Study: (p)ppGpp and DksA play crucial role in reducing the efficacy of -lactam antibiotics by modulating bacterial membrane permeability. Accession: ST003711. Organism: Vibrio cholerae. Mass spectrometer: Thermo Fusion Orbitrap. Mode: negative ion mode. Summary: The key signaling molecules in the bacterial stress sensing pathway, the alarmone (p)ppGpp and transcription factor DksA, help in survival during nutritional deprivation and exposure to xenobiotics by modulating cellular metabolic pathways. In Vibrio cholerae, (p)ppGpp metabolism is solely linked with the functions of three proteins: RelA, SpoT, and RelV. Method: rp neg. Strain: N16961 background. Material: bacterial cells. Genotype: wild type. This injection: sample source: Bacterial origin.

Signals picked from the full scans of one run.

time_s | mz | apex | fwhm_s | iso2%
463 | 330.9209 | 4.9e3 | 23 | -
463 | 667.8585 | 4.5e3 | 41 | -
463 | 172.9413 | 3.9e3 | 14 | -
465 | 188.9980 | 1.2e4 | 85 | -
465 | 285.0006 | 9.6e3 | 74 | -
465 | 136.8630 | 6.1e3 | 32 | -
465 | 155.0712 | 5.3e3 | 76 | -
465 | 252.9743 | 4.3e3 | 19 | -
465 | 160.8436 | 3.7e3 | 11 | -
467 | 138.0195 | 3.0e4 | 9 | -
467 | 219.0307 | 1.3e4 | 11 | -
467 | 432.8654 | 5.1e3 | 28 | -
467 | 408.8872 | 4.2e3 | 58 | -
469 | 514.3249 | 3.2e4 | 5 | -
469 | 259.9339 | 2.8e4 | 169 | -
469 | 316.8747 | 1.4e4 | 213 | -
469 | 208.9365 | 8.9e3 | 140 | -
469 | 199.0435 | 8.8e3 | 7 | -
469 | 91.2349 | 6.4e3 | 16 | -
469 | 167.0349 | 4.9e3 | 18 | -
469 | 174.8285 | 4.2e3 | 14 | -
469 | 186.9824 | 3.8e3 | 28 | -
471 | 90.9927 | 2.4e4 | 50 | -
471 | 91.0143 | 1.8e4 | 43 | -
471 | 214.9944 | 8.1e3 | 62 | -
471 | 155.0097 | 6.3e3 | 181 | -
471 | 229.0104 | 6.0e3 | 28 | -
471 | 126.9791 | 5.3e3 | 48 | -
471 | 344.9115 | 5.0e3 | 28 | -
471 | 277.9908 | 4.8e3 | 21 | -
471 | 235.0200 | 4.5e3 | 9 | -
471 | 666.8416 | 4.2e3 | 25 | -
471 | 209.9491 | 3.4e3 | 7 | -
472 | 159.0073 | 8.9e3 | 85 | -
472 | 479.8689 | 8.8e3 | 85 | -
472 | 264.9346 | 7.3e3 | 158 | -
472 | 252.9942 | 4.8e3 | 18 | -
472 | 150.9987 | 4.4e3 | 115 | -
474 | 317.0068 | 1.2e4 | 74 | -
474 | 166.9243 | 1.1e4 | 183 | -
474 | 204.9567 | 1.1e4 | 89 | -
474 | 127.0763 | 1.0e4 | 12 | -
474 | 168.0301 | 8.8e3 | 18 | -
474 | 302.8993 | 6.1e3 | 85 | -
474 | 265.0103 | 6.0e3 | 30 | -
474 | 424.9117 | 5.1e3 | 35 | -
476 | 172.8320 | 6.2e3 | 20 | -
476 | 113.9260 | 3.4e3 | 11 | -
478 | 148.9701 | 1.9e4 | 255 | -
478 | 242.9898 | 9.3e3 | 43 | -
478 | 154.9327 | 7.4e3 | 64 | -
478 | 261.0002 | 6.1e3 | 28 | -
478 | 178.9937 | 5.4e3 | 53 | -
478 | 329.0070 | 5.2e3 | 9 | -
478 | 212.9982 | 4.9e3 | 32 | -
478 | 595.8599 | 4.7e3 | 19 | -
479 | 269.1033 | 2.3e4 | 5 | -
479 | 199.0000 | 1.5e4 | 28 | -
479 | 257.0055 | 1.0e4 | 55 | -
479 | 257.9191 | 7.6e3 | 85 | -
479 | 343.9789 | 7.2e3 | 50 | -
479 | 172.9578 | 6.6e3 | 71 | -
479 | 249.9050 | 5.8e3 | 80 | -
479 | 76.9878 | 5.8e3 | 9 | -
479 | 447.9187 | 5.1e3 | 67 | -
481 | 154.9741 | 3.0e4 | 147 | -
481 | 162.9987 | 1.0e4 | 128 | -
481 | 605.8885 | 7.1e3 | 110 | -
481 | 468.8971 | 6.0e3 | 51 | -
481 | 520.8375 | 5.9e3 | 117 | -
481 | 267.0100 | 5.8e3 | 104 | -
481 | 169.0081 | 5.5e3 | 11 | -
481 | 271.0212 | 4.5e3 | 34 | -
481 | 142.9960 | 4.3e3 | 32 | -
481 | 126.9791 | 4.0e3 | 9 | -
483 | 236.9793 | 1.4e4 | 20 | -
483 | 193.0093 | 8.4e3 | 41 | -
483 | 524.8491 | 7.4e3 | 69 | -
483 | 400.9095 | 6.3e3 | 76 | -
483 | 372.9943 | 5.0e3 | 30 | -
485 | 211.0000 | 2.5e4 | 80 | -
485 | 395.9088 | 2.1e4 | 122 | -
485 | 216.9930 | 1.7e4 | 12 | -
485 | 152.9968 | 1.4e4 | 16 | -
485 | 173.0031 | 1.2e4 | 25 | -
485 | 221.0043 | 1.1e4 | 67 | -
485 | 332.9221 | 7.4e3 | 122 | -
485 | 233.0043 | 6.7e3 | 25 | -
485 | 282.9410 | 6.3e3 | 85 | -
485 | 386.8595 | 6.2e3 | 46 | -
485 | 589.8422 | 6.0e3 | 20 | -
485 | 260.9805 | 5.6e3 | 18 | -
485 | 367.9067 | 5.3e3 | 195 | -
485 | 521.8548 | 4.9e3 | 23 | -
485 | 150.9467 | 4.6e3 | 14 | -
485 | 222.9837 | 4.6e3 | 18 | -
486 | 286.9963 | 2.5e4 | 69 | -
486 | 223.0200 | 2.2e4 | 46 | -
486 | 197.0455 | 1.6e4 | 5 | -
486 | 507.1863 | 1.6e4 | 7 | -
486 | 153.0556 | 1.5e4 | 7 | -
486 | 292.0064 | 1.2e4 | 76 | -
486 | 289.0120 | 1.1e4 | 59 | -
486 | 254.9899 | 1.0e4 | 82 | -
486 | 154.9924 | 8.4e3 | 59 | -
486 | 205.0294 | 7.5e3 | 50 | -
486 | 236.9993 | 6.7e3 | 76 | -
486 | 174.8285 | 4.7e3 | 25 | -
488 | 183.0047 | 2.0e4 | 12 | -
488 | 453.8677 | 7.9e3 | 69 | -
488 | 224.9793 | 7.3e3 | 43 | -
488 | 361.9696 | 6.0e3 | 18 | -
490 | 294.9821 | 2.2e4 | 9 | -
490 | 275.0160 | 6.8e3 | 44 | -
490 | 228.9636 | 6.4e3 | 50 | -
492 | 91.0132 | 1.6e4 | 28 | -
492 | 213.0156 | 9.2e3 | 41 | -
492 | 237.0357 | 8.8e3 | 34 | -
492 | 269.0420 | 5.7e3 | 34 | -
494 | 384.8622 | 1.9e4 | 160 | -
494 | 349.0131 | 1.6e4 | 62 | -
494 | 175.9686 | 1.4e4 | 273 | -
494 | 248.9794 | 8.1e3 | 27 | -
494 | 329.0069 | 7.5e3 | 25 | -
494 | 142.9924 | 7.3e3 | 66 | -
494 | 239.0113 | 6.7e3 | 35 | -
494 | 320.9817 | 5.7e3 | 27 | -
494 | 185.0031 | 4.4e3 | 11 | -
495 | 271.0012 | 2.5e4 | 76 | -
495 | 233.1548 | 1.1e4 | 264 | -
495 | 302.9912 | 9.1e3 | 66 | -
495 | 224.9992 | 7.3e3 | 108 | -
495 | 588.8249 | 6.3e3 | 21 | -
497 | 334.9975 | 1.5e4 | 80 | -
497 | 301.0120 | 1.4e4 | 82 | -
497 | 207.0050 | 1.4e4 | 80 | -
497 | 305.0069 | 7.3e3 | 32 | -
497 | 372.9018 | 6.5e3 | 82 | -
497 | 209.0667 | 5.6e3 | 20 | -
499 | 146.9614 | 1.7e4 | 23 | -
499 | 196.9843 | 1.3e4 | 25 | -
499 | 170.9874 | 1.3e4 | 57 | -
499 | 269.0056 | 9.9e3 | 53 | -
499 | 363.0288 | 7.7e3 | 51 | -
499 | 313.8807 | 6.8e3 | 46 | -
499 | 237.0157 | 5.5e3 | 12 | -
499 | 595.8597 | 5.1e3 | 9 | -
499 | 199.0976 | 5.0e3 | 20 | -
501 | 309.9970 | 3.3e4 | 25 | -
501 | 208.9843 | 2.5e4 | 23 | -
501 | 282.9779 | 1.3e4 | 23 | -
501 | 230.9890 | 1.2e4 | 25 | -
502 | 261.0167 | 1.3e4 | 20 | -
502 | 175.9594 | 1.2e4 | 204 | -
502 | 422.9909 | 1.1e4 | 27 | -
502 | 331.0225 | 8.4e3 | 73 | -
504 | 171.1026 | 2.7e4 | 9 | -
504 | 204.9894 | 2.4e4 | 27 | -
504 | 172.8301 | 1.2e4 | 131 | -
504 | 385.8801 | 9.5e3 | 92 | -
504 | 243.1239 | 9.1e3 | 16 | -
504 | 291.9864 | 9.0e3 | 27 | -
504 | 185.0819 | 8.6e3 | 96 | -
504 | 321.9969 | 7.5e3 | 46 | -
504 | 278.9900 | 6.2e3 | 28 | -
504 | 103.0035 | 6.1e3 | 25 | -
506 | 168.8362 | 1.7e4 | 160 | -
506 | 277.9951 | 1.4e4 | 43 | -
506 | 324.0125 | 9.5e3 | 48 | -
506 | 159.1025 | 6.1e3 | 23 | -
508 | 255.0263 | 1.7e4 | 89 | -
508 | 272.9806 | 1.5e4 | 30 | -
508 | 325.9883 | 9.3e3 | 21 | -
508 | 345.0182 | 8.8e3 | 27 | -
508 | 178.9489 | 8.1e3 | 172 | -
508 | 181.9174 | 7.8e3 | 119 | -
508 | 225.0156 | 7.0e3 | 32 | -
508 | 361.0130 | 6.0e3 | 27 | -
510 | 319.0387 | 1.8e4 | 59 | -
510 | 381.0194 | 1.8e4 | 55 | -
510 | 255.9220 | 1.7e4 | 114 | -
510 | 90.9953 | 1.3e4 | 48 | -
510 | 354.0029 | 1.0e4 | 35 | -
510 | 444.8913 | 7.9e3 | 18 | -
510 | 346.9974 | 7.8e3 | 59 | -
511 | 121.9439 | 3.1e4 | 199 | -
511 | 186.9988 | 1.5e4 | 41 | -
511 | 233.0045 | 1.3e4 | 50 | -
511 | 340.8997 | 6.6e3 | 73 | -
513 | 319.0025 | 3.1e4 | 71 | -
513 | 268.9852 | 3.1e4 | 32 | -
513 | 274.9962 | 2.7e4 | 35 | -
513 | 327.9213 | 1.8e4 | 135 | -
513 | 205.0094 | 1.6e4 | 41 | -
513 | 253.0106 | 1.4e4 | 59 | -
513 | 309.0142 | 1.2e4 | 21 | -
513 | 248.8872 | 1.0e4 | 177 | -
513 | 277.0085 | 7.8e3 | 25 | -
513 | 303.0275 | 6.9e3 | 43 | -
513 | 333.0545 | 6.3e3 | 16 | -
